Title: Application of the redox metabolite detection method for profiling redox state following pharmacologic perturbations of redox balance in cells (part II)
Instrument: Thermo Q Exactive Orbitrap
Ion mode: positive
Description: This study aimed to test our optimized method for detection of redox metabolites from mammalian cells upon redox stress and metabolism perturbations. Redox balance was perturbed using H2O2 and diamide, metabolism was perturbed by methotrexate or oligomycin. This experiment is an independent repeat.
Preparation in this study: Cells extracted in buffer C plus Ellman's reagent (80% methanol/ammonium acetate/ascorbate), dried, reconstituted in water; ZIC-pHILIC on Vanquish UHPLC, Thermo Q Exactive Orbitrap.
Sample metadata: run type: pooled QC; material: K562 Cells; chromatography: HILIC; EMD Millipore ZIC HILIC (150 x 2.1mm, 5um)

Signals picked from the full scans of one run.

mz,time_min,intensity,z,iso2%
164.930,18.66,2.4e5,-,-
136.950,18.66,9.9e4,-,-
146.159,18.66,5.5e4,-,-
202.921,18.70,2.3e5,-,-
140.971,18.70,2.0e5,-,-
226.936,18.73,2.4e5,-,-
292.907,18.73,2.1e5,-,-
226.904,18.73,1.9e5,-,-
186.912,18.73,1.9e5,-,-
268.893,18.73,1.8e5,-,-
308.885,18.73,1.8e5,-,-
180.964,18.73,1.7e5,-,-
358.879,18.73,1.3e5,-,-
484.895,18.73,1.1e5,-,-
188.941,18.73,5.4e4,-,-
206.943,18.73,5.3e4,-,-
242.914,18.73,5.2e4,-,-
378.904,18.73,4.2e4,-,-
306.902,18.73,4.0e4,-,-
250.891,18.73,3.9e4,-,-
374.857,18.77,1.6e5,-,-
266.896,18.77,1.3e5,-,-
398.872,18.77,1.2e5,-,-
464.843,18.77,1.2e5,-,-
414.849,18.77,1.1e5,-,-
286.928,18.77,1.1e5,-,-
546.793,18.77,1.0e5,-,-
332.868,18.77,9.5e4,-,-
484.843,18.77,8.8e4,-,-
378.878,18.77,8.2e4,-,-
570.809,18.77,8.1e4,-,-
418.871,18.77,7.3e4,-,-
444.851,18.77,6.9e4,-,-
676.770,18.77,6.3e4,-,-
480.821,18.77,5.8e4,-,-
398.839,18.77,5.2e4,-,-
482.823,18.77,5.0e4,-,-
586.785,18.77,4.7e4,-,-
352.899,18.77,4.7e4,-,-
332.900,18.77,4.6e4,-,-
